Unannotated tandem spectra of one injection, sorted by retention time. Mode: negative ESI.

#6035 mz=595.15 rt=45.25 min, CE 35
206.97, 3
221.13, 4
271.00, 30
272.08, 4
323.05, 100
324.14, 13
449.07, 10
501.01, 11
524.82, 5
526.16, 4
526.88, 6
534.84, 4
548.96, 7
549.92, 3

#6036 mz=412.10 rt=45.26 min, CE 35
283.00, 100
283.99, 17

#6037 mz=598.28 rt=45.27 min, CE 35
254.02, 13
271.02, 15
272.04, 23
288.02, 13
305.94, 100
307.10, 9
322.97, 36
324.14, 25
325.17, 7
450.08, 7
460.88, 8
462.85, 11
528.59, 10
580.15, 8

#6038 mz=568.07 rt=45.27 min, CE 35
206.98, 15
219.03, 3
304.15, 21
324.90, 3
347.79, 100
348.83, 2
449.09, 2
498.72, 4
500.70, 6
508.87, 2
510.94, 2
520.99, 2
522.17, 3
544.50, 3

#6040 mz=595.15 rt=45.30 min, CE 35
271.07, 37
272.23, 5
304.15, 4
323.04, 100
324.15, 17
449.04, 31
450.05, 11
452.88, 5
501.10, 14
524.82, 12
526.84, 10
547.57, 4
549.14, 17
549.92, 9

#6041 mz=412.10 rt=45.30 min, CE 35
283.02, 100
284.02, 18
367.07, 2

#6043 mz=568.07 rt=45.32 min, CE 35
207.05, 21
218.97, 6
303.96, 14
322.80, 4
324.81, 4
347.95, 100
349.00, 2
498.39, 3
500.66, 4
506.39, 4
521.04, 4
522.00, 8
522.92, 5
544.79, 4

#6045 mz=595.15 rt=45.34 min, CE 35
220.95, 6
271.03, 37
287.01, 10
323.01, 100
323.94, 11
433.13, 6
449.01, 100
450.05, 16
500.95, 5
524.89, 6
526.89, 16
548.38, 6
549.07, 11
550.07, 11

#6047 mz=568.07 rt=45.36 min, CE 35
207.01, 13
218.91, 3
304.11, 16
345.26, 2
347.27, 7
347.88, 100
348.85, 4
432.53, 6
521.05, 8
522.03, 7
522.94, 2
544.70, 3
550.95, 2

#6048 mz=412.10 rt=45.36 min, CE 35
204.05, 2
282.97, 100
284.06, 14
342.79, 3
366.92, 3

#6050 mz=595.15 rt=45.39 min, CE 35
221.01, 5
271.01, 25
272.08, 5
287.05, 4
322.99, 63
324.06, 6
449.04, 100
450.00, 25
475.06, 5
524.90, 4
526.87, 5
535.94, 4
549.04, 4
549.91, 4

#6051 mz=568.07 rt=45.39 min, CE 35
206.97, 18
218.94, 2
304.00, 22
323.11, 3
347.77, 100
348.98, 5
432.51, 5
434.99, 3
499.77, 3
500.74, 5
520.82, 7
521.93, 7
522.91, 4
544.72, 3

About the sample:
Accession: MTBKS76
